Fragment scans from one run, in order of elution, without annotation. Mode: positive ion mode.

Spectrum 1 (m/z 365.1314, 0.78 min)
118.904 [216] 207.070 [145] 224.060 [127] 283.940 [155] 288.935 [145] 303.874 [169] 305.845 [131] 328.968 [258] 347.084 [84] 357.205 [202] 365.134 [999]

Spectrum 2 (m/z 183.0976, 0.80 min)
112.949 [500] 141.961 [398] 157.141 [389] 159.966 [194] 165.086 [462] 181.119 [620] 183.097 [999]

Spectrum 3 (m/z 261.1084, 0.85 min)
216.087 [692] 229.053 [999] 241.020 [615] 241.054 [865] 259.112 [692]

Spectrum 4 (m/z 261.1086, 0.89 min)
133.920 [330] 165.887 [209] 198.999 [313] 204.031 [243] 216.003 [426] 243.138 [374] 243.160 [295] 246.102 [113] 261.112 [999]

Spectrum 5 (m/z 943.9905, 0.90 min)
92.101 [118] 365.966 [921] 386.335 [764] 563.064 [803] 628.279 [509] 629.032 [940] 679.480 [470] 681.765 [353] 689.985 [725] 731.717 [529] 743.328 [607] 750.906 [294] 764.961 [999] 806.025 [705] 888.541 [764] 905.123 [725] 923.430 [431]

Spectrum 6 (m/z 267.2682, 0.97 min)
107.087 [666] 177.155 [951] 209.192 [975] 223.030 [500] 226.000 [833] 227.094 [999] 245.104 [714] 247.963 [738]

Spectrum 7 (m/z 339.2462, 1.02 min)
154.864 [123] 170.051 [171] 186.037 [136] 237.799 [158] 239.823 [116] 242.909 [84] 273.058 [136] 280.105 [129] 289.019 [91] 293.193 [110] 305.201 [120] 319.086 [100] 319.211 [142] 320.892 [94] 321.198 [100] 323.049 [136] 333.990 [149] 335.921 [100] 336.384 [123] 336.881 [136] 337.102 [999] 337.243 [84]

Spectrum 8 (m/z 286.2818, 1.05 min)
85.915 [749] 87.042 [708] 137.087 [937] 139.049 [916] 178.166 [832] 190.929 [812] 197.019 [749] 199.125 [832] 217.186 [645] 218.138 [771] 233.229 [771] 243.232 [999] 245.079 [749] 250.219 [832] 257.257 [999] 261.240 [749] 263.161 [916] 263.242 [937] 266.147 [832] 267.034 [916] 273.720 [916] 284.151 [687]

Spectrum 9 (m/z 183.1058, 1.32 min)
97.968 [549] 114.957 [577] 116.976 [774] 118.943 [718] 123.074 [493] 125.021 [591] 140.029 [676] 140.992 [464] 141.887 [521] 141.957 [985] 157.973 [436] 159.968 [999] 165.055 [605] 174.842 [605] 176.980 [464]

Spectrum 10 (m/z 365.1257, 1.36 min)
168.097 [940] 197.002 [745] 199.029 [608] 218.964 [235] 220.005 [549] 242.850 [921] 243.974 [823] 251.101 [294] 257.132 [588] 263.003 [999] 267.274 [529] 271.971 [431] 280.189 [157] 301.146 [372] 321.191 [686] 326.179 [627] 327.194 [862] 327.965 [216] 338.226 [470] 361.370 [568] 361.824 [490]

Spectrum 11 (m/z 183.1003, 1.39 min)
97.967 [651] 102.941 [235] 113.967 [310] 115.962 [257] 118.941 [182] 125.986 [318] 140.128 [394] 141.960 [999] 145.002 [386] 159.973 [250] 163.064 [303] 164.938 [197] 166.963 [356] 180.993 [340] 183.098 [651]

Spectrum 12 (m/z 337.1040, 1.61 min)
107.083 [224] 205.087 [175] 205.986 [249] 212.202 [151] 217.987 [73] 220.986 [249] 223.166 [258] 272.283 [361] 293.189 [78] 311.067 [151] 311.182 [132] 313.102 [132] 330.945 [58] 335.180 [180] 337.101 [999]

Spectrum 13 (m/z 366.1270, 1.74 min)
151.967 [394] 265.137 [549] 318.074 [676] 319.159 [774] 320.720 [464] 325.166 [450] 326.952 [464] 331.141 [408] 346.224 [366] 349.074 [450] 361.832 [408] 361.919 [577] 366.132 [999]

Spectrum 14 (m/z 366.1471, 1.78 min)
163.978 [527] 187.117 [617] 189.030 [708] 205.038 [999] 235.988 [617] 241.051 [599] 249.995 [563] 269.044 [963] 275.078 [890] 280.159 [581] 283.131 [563] 285.202 [890] 306.360 [854] 308.142 [690] 313.737 [599] 319.154 [563] 321.205 [654] 340.224 [599] 340.948 [545] 342.165 [654] 364.407 [799] 366.146 [745]

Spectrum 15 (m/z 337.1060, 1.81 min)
95.084 [171] 183.101 [197] 189.811 [228] 204.059 [136] 233.083 [145] 252.857 [79] 266.179 [118] 292.004 [202] 293.176 [171] 309.927 [180] 313.032 [131] 320.998 [123] 335.257 [123] 337.104 [999]

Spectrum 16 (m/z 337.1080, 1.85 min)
104.980 [639] 120.083 [573] 155.988 [590] 167.071 [803] 177.094 [393] 183.001 [508] 205.135 [999] 228.036 [721] 235.997 [671] 269.145 [786] 291.892 [753] 293.915 [688] 300.079 [639] 313.201 [491] 319.175 [884] 319.200 [688] 320.282 [459] 335.206 [573]

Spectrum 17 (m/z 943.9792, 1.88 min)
378.306 [725] 408.795 [607] 504.783 [725] 506.963 [881] 577.064 [372] 673.486 [509] 683.897 [999] 751.654 [627] 769.007 [706] 849.485 [647]

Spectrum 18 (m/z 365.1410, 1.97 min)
126.944 [536] 160.999 [840] 166.069 [999] 182.963 [622] 205.084 [637] 205.112 [391] 220.055 [652] 239.228 [695] 250.114 [174] 250.785 [246] 253.107 [753] 258.074 [608] 268.271 [420] 269.959 [637] 291.253 [637] 307.353 [594] 321.351 [594] 324.875 [391] 341.944 [449] 351.853 [232] 359.688 [304]

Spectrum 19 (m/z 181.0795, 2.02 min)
113.964 [506] 139.968 [557] 141.960 [392] 159.967 [999] 177.985 [658] 179.064 [619]

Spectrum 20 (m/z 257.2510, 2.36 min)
106.095 [976] 167.151 [817] 173.075 [999] 213.172 [999] 219.208 [908] 237.222 [613] 242.032 [840]

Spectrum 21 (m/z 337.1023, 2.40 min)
194.163 [29] 205.130 [259] 210.241 [29] 217.157 [125] 223.036 [149] 223.104 [255] 247.118 [120] 277.828 [207] 281.102 [202] 308.384 [159] 314.135 [139] 317.205 [269] 319.175 [264] 337.104 [999]

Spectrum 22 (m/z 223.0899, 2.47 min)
97.103 [543] 141.958 [999] 143.957 [806] 161.088 [736] 164.818 [105] 182.993 [701] 188.197 [824] 203.133 [771] 209.091 [561] 221.075 [771]

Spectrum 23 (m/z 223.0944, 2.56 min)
95.086 [177] 116.930 [223] 136.926 [283] 141.955 [296] 153.091 [289] 161.971 [230] 162.115 [322] 164.065 [309] 183.837 [302] 195.034 [296] 203.042 [296] 206.915 [237] 217.075 [250] 220.966 [309] 221.082 [342] 223.091 [999]

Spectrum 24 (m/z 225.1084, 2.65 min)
103.922 [586] 111.080 [461] 124.894 [384] 141.086 [336] 143.959 [269] 145.069 [288] 155.072 [346] 161.963 [375] 181.044 [269] 182.030 [144] 193.085 [452] 205.090 [269] 207.124 [279] 209.111 [346] 209.146 [375] 209.192 [394] 222.887 [423] 223.056 [384] 223.093 [999]

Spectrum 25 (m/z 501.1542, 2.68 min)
97.013 [105] 156.959 [230] 163.034 [315] 210.120 [230] 225.032 [223] 271.843 [39] 281.053 [335] 284.171 [270] 328.199 [197] 337.111 [210] 360.924 [237] 387.201 [151] 400.301 [151] 441.147 [197] 499.143 [237] 499.205 [151] 501.156 [999]

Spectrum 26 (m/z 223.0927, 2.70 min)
111.114 [180] 141.960 [141] 182.982 [201] 189.123 [193] 191.890 [249] 207.061 [201] 221.176 [26] 223.094 [999]

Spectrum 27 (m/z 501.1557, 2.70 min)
130.999 [167] 154.951 [126] 155.030 [34] 210.048 [44] 222.112 [123] 225.101 [130] 257.998 [130] 283.165 [85] 300.118 [85] 319.190 [119] 342.088 [147] 346.065 [133] 386.144 [188] 390.765 [51] 465.207 [123] 487.178 [112] 494.297 [85] 498.298 [99] 499.192 [164] 501.160 [999]

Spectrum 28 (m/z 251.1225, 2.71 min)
121.099 [229] 123.039 [275] 123.112 [267] 130.833 [99] 141.068 [389] 148.031 [381] 173.911 [275] 187.073 [374] 192.931 [313] 193.080 [359] 193.966 [297] 203.037 [305] 209.011 [389] 229.144 [259] 238.026 [282] 243.058 [244] 249.105 [374] 249.139 [336] 251.119 [999]

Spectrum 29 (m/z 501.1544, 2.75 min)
103.120 [119] 139.035 [145] 181.051 [132] 182.049 [151] 223.943 [160] 285.178 [132] 297.135 [132] 326.147 [160] 327.067 [126] 333.114 [122] 335.107 [132] 345.753 [148] 348.115 [145] 357.088 [126] 381.969 [129] 384.065 [135] 388.038 [145] 415.031 [163] 440.059 [157] 461.141 [122] 498.151 [154] 501.155 [999]

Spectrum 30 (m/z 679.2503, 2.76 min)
117.944 [295] 194.054 [324] 246.108 [317] 263.723 [324] 281.099 [232] 355.109 [366] 365.129 [999] 393.168 [295] 397.053 [281] 453.297 [295] 467.185 [485] 485.167 [324] 507.133 [260] 532.650 [317] 566.114 [274] 582.675 [295] 584.955 [274] 585.133 [345] 586.593 [338] 601.290 [387] 666.710 [324] 677.276 [239]

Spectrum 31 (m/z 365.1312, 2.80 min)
122.098 [118] 137.056 [115] 167.071 [115] 184.239 [122] 202.122 [98] 209.068 [86] 219.091 [98] 232.944 [95] 237.106 [105] 249.086 [154] 267.255 [88] 268.111 [103] 309.143 [120] 315.124 [103] 318.767 [108] 325.213 [95] 342.166 [88] 342.420 [95] 347.146 [93] 363.010 [98] 363.177 [103] 365.133 [999]

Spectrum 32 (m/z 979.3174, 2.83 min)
136.161 [232] 187.803 [192] 225.100 [168] 264.992 [261] 284.043 [290] 286.069 [209] 317.091 [186] 321.180 [180] 403.132 [250] 495.002 [209] 498.129 [215] 500.210 [215] 501.158 [999] 502.161 [186] 522.219 [226] 550.188 [320] 586.102 [267] 587.023 [221] 603.577 [256] 643.133 [221] 850.111 [186] 917.320 [174]

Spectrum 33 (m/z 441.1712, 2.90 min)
153.051 [315] 225.109 [522] 241.137 [279] 242.140 [306] 247.061 [288] 251.019 [351] 252.152 [306] 265.141 [342] 271.193 [342] 279.117 [324] 297.153 [261] 303.114 [513] 320.058 [324] 331.166 [288] 374.025 [540] 379.255 [378] 394.234 [297] 399.082 [306] 409.036 [324] 423.210 [315] 439.196 [279] 441.169 [999]

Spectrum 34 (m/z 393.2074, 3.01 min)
103.949 [390] 125.061 [296] 131.001 [288] 134.106 [406] 152.041 [262] 167.071 [474] 197.072 [330] 199.072 [432] 207.098 [322] 229.111 [305] 266.082 [398] 287.863 [237] 293.012 [390] 305.236 [296] 311.169 [449] 341.224 [364] 352.186 [245] 360.157 [245] 361.117 [330] 391.091 [245] 391.213 [237] 393.203 [999]

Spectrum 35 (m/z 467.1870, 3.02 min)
144.086 [214] 153.093 [297] 153.128 [229] 160.061 [156] 186.992 [268] 195.110 [151] 211.081 [249] 217.042 [161] 223.089 [219] 251.132 [166] 281.066 [195] 283.153 [312] 288.063 [136] 311.032 [166] 355.162 [224] 359.066 [180] 390.977 [234] 444.736 [263] 451.219 [219] 464.159 [161] 465.236 [195] 467.188 [999]

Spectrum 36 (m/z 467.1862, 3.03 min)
115.048 [101] 151.044 [87] 163.115 [94] 182.156 [82] 220.029 [110] 257.078 [87] 265.150 [110] 279.160 [85] 281.135 [103] 283.128 [82] 301.083 [69] 342.202 [117] 351.211 [114] 354.700 [71] 367.723 [71] 388.148 [80] 400.901 [87] 443.142 [96] 450.221 [87] 465.176 [96] 465.218 [82] 467.186 [999]

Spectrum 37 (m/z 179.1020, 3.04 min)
108.113 [115] 129.000 [596] 136.098 [845] 139.956 [711] 153.059 [788] 160.078 [999] 163.079 [192] 171.033 [538]

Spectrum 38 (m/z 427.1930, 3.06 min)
127.072 [541] 159.060 [708] 179.056 [458] 184.074 [611] 201.079 [389] 215.134 [583] 227.174 [611] 245.131 [694] 265.122 [472] 265.147 [999] 283.121 [666] 297.159 [500] 310.894 [638] 322.984 [430] 341.098 [694] 379.065 [583] 389.168 [402] 408.006 [500] 425.136 [555] 425.196 [597] 425.251 [791] 425.288 [444]

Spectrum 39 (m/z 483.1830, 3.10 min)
101.057 [115] 143.110 [129] 162.930 [104] 181.050 [503] 181.129 [120] 189.076 [122] 231.757 [122] 238.066 [131] 250.077 [134] 265.137 [108] 282.171 [104] 315.132 [127] 316.139 [115] 320.036 [111] 330.170 [131] 385.295 [111] 406.119 [120] 413.160 [127] 413.217 [111] 455.270 [108] 481.254 [168] 483.186 [999]

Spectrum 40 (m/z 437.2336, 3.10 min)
165.027 [163] 167.074 [193] 181.046 [159] 193.082 [174] 223.092 [155] 239.046 [132] 249.086 [166] 262.954 [185] 264.920 [136] 267.118 [197] 267.147 [182] 273.088 [242] 279.127 [114] 328.210 [125] 332.152 [144] 371.381 [201] 386.292 [201] 389.149 [136] 399.146 [121] 418.196 [163] 435.234 [155] 437.234 [999]

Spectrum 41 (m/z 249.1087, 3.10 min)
129.020 [177] 131.049 [164] 150.851 [186] 157.084 [143] 175.068 [208] 187.073 [160] 200.101 [169] 204.084 [147] 208.956 [56] 211.055 [160] 212.977 [134] 219.014 [182] 221.084 [260] 232.084 [264] 233.084 [225] 249.109 [999]

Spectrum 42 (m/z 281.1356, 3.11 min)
116.063 [178] 120.078 [210] 139.079 [201] 166.057 [187] 176.932 [278] 193.093 [55] 201.005 [160] 219.135 [205] 237.087 [182] 245.228 [137] 251.066 [201] 279.117 [205] 281.136 [999]

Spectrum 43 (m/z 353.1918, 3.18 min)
130.067 [379] 181.068 [557] 186.051 [610] 197.074 [452] 207.030 [494] 211.959 [410] 224.036 [410] 269.109 [484] 272.072 [452] 289.730 [715] 293.091 [400] 307.116 [410] 310.800 [547] 311.193 [683] 312.103 [400] 313.191 [410] 315.060 [368] 320.101 [452] 329.101 [400] 351.184 [999] 351.212 [410] 353.196 [705]

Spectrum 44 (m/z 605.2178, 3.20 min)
91.054 [139] 151.041 [139] 156.050 [160] 165.078 [132] 183.055 [160] 215.129 [191] 219.070 [171] 251.113 [178] 263.093 [146] 263.148 [181] 267.155 [240] 289.141 [171] 304.148 [129] 307.165 [198] 315.156 [174] 347.191 [171] 365.121 [132] 428.051 [160] 460.158 [146] 535.654 [132] 603.202 [324] 605.216 [999]

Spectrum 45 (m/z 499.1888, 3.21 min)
78.093 [243] 88.901 [200] 110.034 [219] 121.062 [285] 151.038 [185] 152.046 [190] 153.014 [214] 156.075 [262] 158.116 [224] 181.047 [200] 185.077 [228] 199.059 [200] 255.157 [228] 266.081 [276] 268.157 [219] 273.282 [342] 311.105 [238] 323.142 [190] 337.162 [214] 419.679 [252] 473.654 [238] 499.192 [999]

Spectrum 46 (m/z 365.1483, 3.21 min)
83.055 [606] 94.033 [999] 127.036 [721] 131.044 [606] 159.918 [622] 161.095 [589] 165.091 [606] 194.118 [639] 201.130 [721] 225.130 [753] 253.713 [671] 253.770 [606] 255.268 [688] 311.095 [786] 318.177 [655] 319.894 [835] 320.090 [933] 323.181 [573] 325.098 [786] 345.136 [835] 350.257 [704] 363.177 [606]

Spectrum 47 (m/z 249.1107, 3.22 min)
128.062 [92] 140.053 [50] 141.030 [60] 141.067 [83] 141.086 [79] 157.057 [72] 162.029 [53] 171.083 [78] 181.052 [50] 187.075 [88] 189.096 [87] 199.074 [47] 203.040 [48] 205.080 [95] 207.060 [55] 207.104 [48] 209.108 [48] 216.082 [56] 221.115 [66] 224.772 [50] 242.109 [64] 249.111 [999]

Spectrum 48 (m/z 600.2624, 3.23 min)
96.917 [236] 131.086 [236] 144.988 [263] 164.088 [252] 174.063 [269] 201.008 [241] 234.082 [269] 249.112 [999] 250.118 [258] 267.118 [527] 290.140 [252] 292.171 [241] 313.176 [329] 332.101 [247] 349.699 [269] 354.191 [428] 423.120 [241] 426.122 [280] 447.115 [252] 480.130 [241] 511.473 [362] 513.171 [252]

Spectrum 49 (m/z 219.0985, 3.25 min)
105.037 [163] 109.063 [156] 112.976 [145] 115.051 [127] 122.058 [159] 123.043 [170] 128.063 [181] 131.090 [185] 132.177 [185] 144.031 [192] 145.060 [166] 158.067 [177] 159.078 [185] 169.063 [192] 174.069 [159] 186.073 [170] 189.090 [297] 191.091 [152] 206.949 [199] 217.110 [427] 217.154 [174] 219.101 [999]

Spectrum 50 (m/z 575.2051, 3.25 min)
141.056 [193] 167.069 [390] 212.040 [206] 217.086 [184] 233.068 [180] 267.128 [197] 291.145 [166] 315.159 [175] 371.113 [171] 373.194 [171] 376.060 [223] 398.129 [180] 399.086 [193] 431.162 [171] 490.667 [171] 494.157 [175] 499.587 [171] 516.111 [210] 551.524 [180] 572.697 [193] 573.197 [193] 575.203 [999]

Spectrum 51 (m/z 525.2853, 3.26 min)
123.039 [336] 139.063 [343] 151.034 [336] 158.073 [343] 167.061 [359] 181.049 [511] 185.078 [328] 198.070 [397] 219.099 [907] 220.100 [374] 264.124 [374] 281.135 [343] 283.155 [564] 293.138 [404] 325.077 [320] 326.165 [343] 327.166 [397] 337.110 [374] 339.105 [305] 522.770 [343] 523.258 [366] 525.285 [999]

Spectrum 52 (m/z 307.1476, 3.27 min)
95.049 [338] 107.081 [283] 121.014 [346] 123.012 [260] 127.079 [322] 139.040 [307] 139.072 [370] 147.078 [322] 160.977 [299] 171.028 [283] 179.102 [291] 206.949 [378] 216.038 [315] 217.039 [433] 231.091 [330] 234.212 [417] 250.108 [338] 260.106 [362] 289.145 [283] 293.097 [330] 305.151 [409] 307.150 [999]

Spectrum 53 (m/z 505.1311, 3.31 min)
126.071 [189] 137.089 [298] 137.138 [158] 191.146 [144] 209.153 [347] 213.196 [200] 248.094 [182] 251.135 [172] 261.002 [151] 265.098 [151] 267.152 [137] 268.019 [154] 283.151 [133] 293.121 [144] 346.078 [147] 365.136 [133] 371.204 [270] 383.195 [189] 416.078 [144] 467.221 [147] 489.296 [161] 505.127 [999]

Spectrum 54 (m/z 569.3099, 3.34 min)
131.047 [177] 152.985 [185] 233.059 [173] 249.118 [173] 251.117 [291] 252.721 [181] 257.100 [177] 264.101 [177] 267.120 [173] 321.130 [198] 369.719 [164] 387.141 [164] 398.713 [156] 420.124 [207] 452.192 [190] 524.108 [160] 534.172 [185] 550.188 [194] 567.081 [160] 567.304 [190] 567.773 [240] 569.315 [999]

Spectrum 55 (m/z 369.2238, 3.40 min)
75.012 [200] 97.958 [217] 139.042 [221] 144.112 [200] 147.878 [221] 195.040 [183] 210.876 [179] 237.143 [166] 245.172 [204] 249.111 [187] 252.089 [166] 275.164 [166] 284.140 [174] 331.068 [170] 336.190 [179] 346.140 [179] 349.118 [251] 349.200 [327] 351.211 [183] 367.168 [353] 367.209 [999] 369.224 [438]

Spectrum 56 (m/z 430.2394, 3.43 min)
95.901 [139] 99.045 [107] 115.038 [107] 117.877 [97] 143.840 [112] 159.063 [146] 160.056 [107] 161.065 [100] 168.063 [129] 194.190 [105] 195.098 [100] 216.122 [183] 229.117 [115] 229.874 [132] 269.129 [119] 284.111 [112] 343.186 [117] 352.687 [100] 386.148 [95] 427.257 [136] 428.220 [97] 430.242 [999]

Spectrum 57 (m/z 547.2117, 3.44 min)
209.059 [121] 228.148 [136] 239.022 [134] 243.965 [172] 267.152 [421] 271.971 [110] 299.119 [108] 307.146 [98] 307.193 [92] 320.201 [103] 335.101 [162] 347.162 [105] 351.171 [98] 401.169 [131] 437.113 [92] 453.658 [123] 460.701 [131] 467.192 [98] 498.085 [110] 531.237 [103] 544.196 [92] 547.216 [999]

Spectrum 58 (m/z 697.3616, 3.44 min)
123.116 [85] 181.054 [103] 216.782 [81] 240.076 [92] 241.076 [80] 280.022 [80] 291.070 [98] 300.104 [85] 323.185 [80] 326.090 [87] 326.162 [80] 355.166 [80] 393.220 [83] 404.681 [83] 412.053 [87] 423.177 [98] 431.187 [81] 435.114 [105] 454.231 [81] 529.637 [81] 642.614 [105] 697.361 [999]

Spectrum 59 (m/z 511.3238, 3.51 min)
111.013 [152] 133.062 [172] 134.002 [189] 137.059 [155] 139.025 [189] 167.027 [165] 181.059 [182] 183.068 [179] 185.077 [152] 213.093 [146] 223.827 [149] 247.108 [152] 249.153 [182] 263.965 [165] 266.133 [152] 267.155 [999] 268.158 [572] 315.162 [159] 318.081 [182] 324.119 [165] 432.170 [169] 509.336 [195]

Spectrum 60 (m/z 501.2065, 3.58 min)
147.119 [173] 182.073 [217] 191.104 [177] 200.864 [177] 220.126 [173] 221.054 [162] 235.139 [166] 239.992 [166] 279.113 [155] 310.169 [170] 312.103 [195] 317.237 [159] 329.022 [159] 344.094 [159] 349.118 [184] 435.059 [181] 467.260 [147] 470.212 [210] 481.151 [188] 485.102 [147] 490.262 [159] 501.209 [999]

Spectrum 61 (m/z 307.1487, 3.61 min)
85.987 [99] 95.049 [134] 123.893 [76] 133.094 [82] 135.048 [99] 176.956 [105] 183.174 [87] 184.120 [72] 189.159 [103] 191.085 [105] 223.074 [89] 223.122 [109] 231.140 [78] 247.161 [91] 248.092 [74] 261.153 [72] 264.111 [95] 291.158 [93] 291.195 [70] 305.143 [276] 305.208 [93] 307.150 [999]

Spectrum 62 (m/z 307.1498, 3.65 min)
97.064 [101] 105.068 [91] 107.042 [95] 114.134 [71] 149.095 [73] 181.086 [82] 226.149 [97] 227.129 [93] 231.163 [88] 237.105 [97] 272.134 [73] 273.087 [108] 274.210 [95] 274.956 [84] 286.284 [91] 289.147 [69] 289.191 [63] 291.160 [82] 292.178 [104] 305.092 [130] 305.136 [142] 307.149 [999]

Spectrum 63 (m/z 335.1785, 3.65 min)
109.026 [249] 114.102 [228] 135.087 [167] 170.092 [254] 174.084 [147] 177.128 [198] 180.003 [172] 185.150 [238] 223.148 [147] 249.152 [177] 268.900 [162] 279.176 [172] 280.315 [193] 286.931 [198] 288.099 [203] 292.069 [213] 297.210 [193] 301.215 [142] 317.222 [213] 318.166 [152] 333.159 [487] 335.178 [999]

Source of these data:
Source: Homo sapiens
MS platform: maXis
Method: electrospray ionization (positive), C18 reverse phase, maXis Impact
Clinical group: healthy
Extract: ethanol-water (1:1)
Material: skin swab
Data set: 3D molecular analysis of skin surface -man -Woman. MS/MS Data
